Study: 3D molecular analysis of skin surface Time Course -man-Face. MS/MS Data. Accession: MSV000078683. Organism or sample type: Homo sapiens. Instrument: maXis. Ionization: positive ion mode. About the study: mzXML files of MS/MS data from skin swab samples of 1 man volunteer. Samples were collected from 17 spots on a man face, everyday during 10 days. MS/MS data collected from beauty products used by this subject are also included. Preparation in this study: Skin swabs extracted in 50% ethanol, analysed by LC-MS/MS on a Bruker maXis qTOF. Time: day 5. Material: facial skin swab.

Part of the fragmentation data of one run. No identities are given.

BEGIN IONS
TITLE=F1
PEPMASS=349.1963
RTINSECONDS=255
123.0396 100
153.0509 79
161.9015 54
188.1180 48
205.0869 25
227.0657 73
237.0828 56
255.1044 98
271.2561 58
273.1376 65
282.0308 46
283.1482 69
289.1747 23
293.2197 87
298.1268 73
300.1134 98
307.1360 71
315.1896 58
346.2023 63
347.1992 73
END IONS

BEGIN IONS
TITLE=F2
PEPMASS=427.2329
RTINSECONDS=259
165.0827 30
191.0696 33
193.7890 29
197.0805 21
205.0955 23
223.1095 29
267.0605 23
305.1999 22
322.0856 25
325.9763 33
327.1452 34
345.2219 27
350.4259 25
387.1917 46
410.1950 24
410.2957 28
413.2076 25
419.3514 48
424.3180 29
425.2148 60
425.2323 41
425.2565 100
END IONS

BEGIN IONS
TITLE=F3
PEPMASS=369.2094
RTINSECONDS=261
95.0852 61
105.0693 67
192.0390 52
206.0799 52
223.0588 74
229.9208 65
250.0655 74
265.3262 30
275.1741 65
282.9641 37
283.2085 52
285.1780 67
300.1996 80
321.1324 46
337.0938 57
349.8074 76
351.2122 76
353.7269 100
367.1745 56
367.2061 67
367.2460 61
END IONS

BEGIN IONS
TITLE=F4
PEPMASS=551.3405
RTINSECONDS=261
171.1102 35
184.9674 47
193.0471 33
201.0877 33
221.1131 45
233.7786 49
254.0849 35
258.1332 39
263.1715 42
283.1415 37
337.1121 38
363.1095 36
373.1634 34
487.1588 36
491.2660 41
496.2457 50
513.2862 42
526.9758 38
533.3456 33
537.3935 40
549.3065 100
551.3425 40
END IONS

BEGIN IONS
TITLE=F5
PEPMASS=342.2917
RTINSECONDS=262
74.9540 22
107.0617 22
115.0537 17
120.0053 19
121.0739 18
149.1319 18
172.8591 19
199.1058 18
215.1754 20
240.2314 19
249.8454 16
279.1604 19
291.1786 17
295.1789 23
296.8709 29
309.2045 17
312.8902 22
332.8903 17
340.1301 16
340.1837 19
340.2660 27
342.2882 100
END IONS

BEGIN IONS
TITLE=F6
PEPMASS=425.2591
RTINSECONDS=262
91.0533 48
120.0882 63
138.0184 48
205.0869 83
207.1385 63
208.0935 47
225.0788 52
235.0738 48
287.0196 51
287.7720 54
310.2378 49
327.1848 57
327.8655 63
332.1826 81
342.1924 47
353.1658 61
369.2026 59
370.3086 56
391.2162 61
422.2624 49
423.1953 59
423.2374 100
END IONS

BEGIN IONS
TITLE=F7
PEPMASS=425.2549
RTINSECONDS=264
109.0644 38
127.0725 26
145.0622 27
152.1020 29
159.0893 47
211.1335 34
237.1534 33
250.9350 36
253.1405 36
263.1264 40
267.1612 29
304.1923 33
378.0507 25
378.1048 36
382.2221 30
390.2404 31
403.1820 41
409.2441 34
423.1584 34
423.1871 30
423.2834 26
425.2540 100
END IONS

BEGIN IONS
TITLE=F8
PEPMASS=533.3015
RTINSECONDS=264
157.0658 88
171.1207 77
187.0767 64
193.0776 80
221.1516 100
263.1587 71
285.1714 91
290.1063 80
309.1584 71
325.6780 100
369.2484 95
387.7714 64
395.1310 80
414.1304 75
461.9537 93
484.1020 62
493.1737 64
497.2928 68
511.2638 80
517.3164 64
523.0404 80
531.1905 96
END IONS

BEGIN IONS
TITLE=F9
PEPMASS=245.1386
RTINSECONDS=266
111.0436 41
135.0531 26
153.0952 29
163.1091 25
171.1023 31
184.0023 43
187.1195 100
187.8586 14
189.1074 43
201.1694 32
209.1713 32
226.2191 28
227.0986 41
227.2126 28
243.2327 41
END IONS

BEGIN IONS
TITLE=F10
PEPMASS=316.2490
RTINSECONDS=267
76.9557 6
107.1069 10
127.0096 7
145.8350 6
166.2121 5
189.1265 7
195.1738 6
202.0597 6
210.2031 8
214.9213 7
234.1103 6
239.0819 7
252.1596 6
257.1755 20
258.1811 6
266.2412 6
273.1013 6
273.1770 9
296.1784 6
301.2038 7
314.2719 7
316.2493 100
END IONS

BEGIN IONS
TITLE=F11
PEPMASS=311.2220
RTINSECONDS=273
110.0750 32
121.0653 35
149.0276 32
151.1122 31
181.1628 38
190.1904 36
204.0112 35
204.8678 31
208.0966 38
225.1746 32
231.0452 45
248.7835 41
255.0635 38
272.1653 32
278.1839 33
278.2238 32
289.0872 43
293.0703 33
295.1523 32
309.1244 67
309.1695 65
311.2222 100
END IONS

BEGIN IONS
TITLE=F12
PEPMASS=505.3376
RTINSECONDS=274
123.1082 7
179.0792 8
206.1630 6
213.0118 5
228.1319 6
232.1718 7
233.0946 5
241.1362 6
264.1769 6
280.0891 5
310.0172 5
310.1784 6
332.2952 7
359.2513 7
363.0828 5
408.2103 5
410.0581 6
417.0235 6
437.2516 5
490.3494 6
503.2142 5
505.3347 100
END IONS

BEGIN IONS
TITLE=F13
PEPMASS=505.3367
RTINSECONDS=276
119.0479 7
149.0946 8
151.0386 6
165.0852 6
209.1170 6
215.1404 6
237.9848 6
263.1297 6
281.7168 7
287.1376 5
354.1577 7
362.1806 7
365.1448 6
459.2712 7
467.2561 7
485.2282 6
485.2983 6
487.2769 6
493.2401 6
502.3922 6
503.2223 10
505.3352 100
END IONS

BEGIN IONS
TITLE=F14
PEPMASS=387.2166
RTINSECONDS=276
93.0738 68
99.9454 49
148.0717 49
153.1618 41
155.0544 40
161.0923 54
184.1780 39
199.1367 42
251.1913 44
263.1490 67
273.1049 47
281.2293 40
298.1274 39
307.1501 43
351.3168 63
367.1175 36
367.2281 41
369.3173 48
381.2384 54
385.2203 54
385.2496 44
387.2224 100
END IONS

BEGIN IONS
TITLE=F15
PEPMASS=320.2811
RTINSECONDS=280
127.1085 28
154.0673 22
173.1289 23
185.2087 27
197.1031 26
205.1841 23
205.2069 26
207.0958 26
219.2087 29
227.1201 31
234.1138 26
249.0222 24
263.1364 33
273.1512 27
281.2430 23
284.2623 25
300.1967 23
300.2829 24
302.1551 24
302.2692 90
303.2698 34
320.2776 100
END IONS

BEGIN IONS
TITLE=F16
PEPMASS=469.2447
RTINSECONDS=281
114.0548 36
125.0970 30
218.1727 38
252.1823 36
263.1235 27
276.1528 36
285.1819 36
294.1923 34
332.9416 29
397.1121 44
397.2867 33
407.2299 36
409.2003 29
422.2547 29
430.7051 28
431.2216 30
451.3219 27
466.2450 100
466.2849 41
466.3365 30
467.1594 36
469.2400 94
END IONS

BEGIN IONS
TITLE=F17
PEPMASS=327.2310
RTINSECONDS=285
130.0515 100
130.0738 36
145.1052 33
147.0753 28
152.1166 26
163.0710 29
163.1472 27
167.1371 29
168.9353 32
217.1298 35
258.0659 27
275.2037 26
279.1534 30
283.2585 34
285.2709 31
291.2088 36
293.2093 32
305.2447 47
309.2847 42
313.1715 43
323.9631 28
325.1877 71
END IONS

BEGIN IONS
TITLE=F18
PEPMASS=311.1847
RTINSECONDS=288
131.0838 8
137.1313 8
149.0177 6
158.1178 6
159.1204 7
165.0290 7
175.1090 6
185.0921 7
210.8300 7
211.1701 7
223.0530 6
231.2144 6
245.0741 7
251.1906 7
253.1723 7
257.1974 7
269.1070 6
277.8552 6
292.1901 6
293.2029 7
295.2269 8
311.1846 100
END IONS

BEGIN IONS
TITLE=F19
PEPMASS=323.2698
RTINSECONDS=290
123.0772 53
193.1523 78
217.1946 62
235.2814 34
239.1284 67
253.1090 52
255.2063 55
262.2210 100
263.1524 60
265.2649 62
267.1613 22
272.1618 26
277.2285 59
278.2269 53
281.1326 45
281.1793 72
285.2758 53
297.0323 74
321.1362 53
321.1648 59
321.2111 66
321.2361 67
END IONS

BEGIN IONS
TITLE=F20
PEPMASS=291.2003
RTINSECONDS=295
106.0797 12
175.1143 22
179.1059 20
189.1680 26
189.9626 17
192.8235 11
209.0854 16
209.2092 19
217.1508 15
233.1525 15
235.0314 12
235.2053 14
272.2556 15
273.1860 100
273.2152 19
274.1974 18
275.1878 14
275.2209 13
288.2887 30
289.1382 16
289.1786 25
289.2914 58
END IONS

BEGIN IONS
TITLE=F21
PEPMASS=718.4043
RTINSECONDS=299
120.0817 13
129.1083 13
163.0738 13
171.1291 13
184.0700 13
191.8379 12
195.0823 15
216.1721 12
229.0918 13
375.2350 12
383.1762 12
571.1315 11
575.1195 12
616.3166 14
645.3429 13
652.3899 12
658.6065 12
682.8892 14
701.6405 14
715.3732 15
715.9240 15
718.3979 100
END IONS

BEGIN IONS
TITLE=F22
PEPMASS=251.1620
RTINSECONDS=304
135.0558 17
182.9944 13
193.9445 20
208.9417 20
233.1131 12
233.1922 19
235.1810 22
249.1134 22
249.1511 14
251.1656 100
END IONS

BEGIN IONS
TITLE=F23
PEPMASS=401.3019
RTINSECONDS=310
77.0920 45
105.0735 27
129.0667 54
130.0523 28
130.0854 28
153.0856 29
166.0893 31
192.0945 33
210.1545 28
221.1904 25
225.8830 27
228.0238 35
231.1722 26
231.8960 35
246.1723 24
326.9800 24
343.1581 27
344.1506 25
367.2895 33
379.1897 28
383.2891 100
399.2486 30
END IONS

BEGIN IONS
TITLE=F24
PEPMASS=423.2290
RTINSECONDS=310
112.9924 23
157.1284 28
163.0917 25
171.1335 27
199.0611 20
208.1425 21
222.9076 23
230.1566 28
256.1039 27
282.6900 25
288.9246 20
295.1113 25
309.1909 24
355.2414 25
363.6635 29
375.2122 24
404.1792 24
407.0091 22
407.2460 23
421.1185 24
421.2596 59
423.2279 100
END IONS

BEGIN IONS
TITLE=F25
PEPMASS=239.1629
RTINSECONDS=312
111.0439 5
119.0807 7
120.0906 6
125.1283 6
127.1086 6
131.0885 7
135.1228 6
149.0252 7
167.0938 6
177.9757 7
181.0798 6
191.1771 5
194.2051 9
202.8729 5
227.2372 5
230.1325 6
234.8911 5
236.2627 5
237.1047 6
237.1447 7
237.2273 6
239.1624 100
END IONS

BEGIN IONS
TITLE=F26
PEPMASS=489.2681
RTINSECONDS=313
133.0854 35
149.0203 33
157.0835 31
175.1513 35
187.1069 38
230.1144 50
231.1451 35
271.1681 44
278.8882 38
281.0862 28
288.1642 32
352.2730 31
354.3755 35
377.2313 30
429.2525 38
432.2225 36
446.1952 31
465.8811 31
478.2962 30
487.1774 38
487.3180 33
489.2679 100
END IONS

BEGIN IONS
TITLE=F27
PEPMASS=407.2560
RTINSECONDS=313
93.0374 65
95.0602 75
151.0486 51
175.0775 54
203.0799 62
241.0592 90
242.1079 61
243.2364 54
298.1725 56
312.1588 66
341.1849 61
351.0973 66
358.1434 77
369.2681 56
388.3522 54
389.1253 73
389.2455 100
391.2522 51
403.8193 61
404.2434 61
404.3474 62
405.2311 97
END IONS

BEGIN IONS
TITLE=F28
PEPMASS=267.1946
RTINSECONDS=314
122.0616 4
137.0873 34
165.0855 33
170.1747 4
170.9519 31
173.1029 24
191.1717 19
203.1368 26
207.1017 26
210.2066 16
227.2043 26
228.2014 30
242.8891 31
245.0590 23
245.1244 38
247.1728 30
249.1575 36
265.1065 13
265.1357 12
265.1616 26
265.1843 57
267.1948 100
END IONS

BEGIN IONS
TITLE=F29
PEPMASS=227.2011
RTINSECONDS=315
81.9655 33
97.0989 92
109.0979 40
121.0982 53
125.1350 43
130.0947 44
143.9595 42
151.1441 53
153.1277 31
167.8821 58
169.2050 10
171.1419 27
187.0962 46
189.1545 41
190.1686 48
191.1846 100
206.8841 13
207.1747 54
209.1824 41
210.1922 16
211.1686 49
225.1156 18
END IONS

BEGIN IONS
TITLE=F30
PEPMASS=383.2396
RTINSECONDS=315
126.0897 10
126.9022 10
158.0930 11
203.0998 10
271.1485 8
273.1448 11
274.1028 9
293.2238 15
320.2884 9
321.2508 8
323.0333 14
324.3116 10
331.1320 11
341.1042 7
341.2365 11
350.3072 11
360.2332 11
365.2139 12
381.1497 7
381.2136 11
381.2649 100
383.2415 73
END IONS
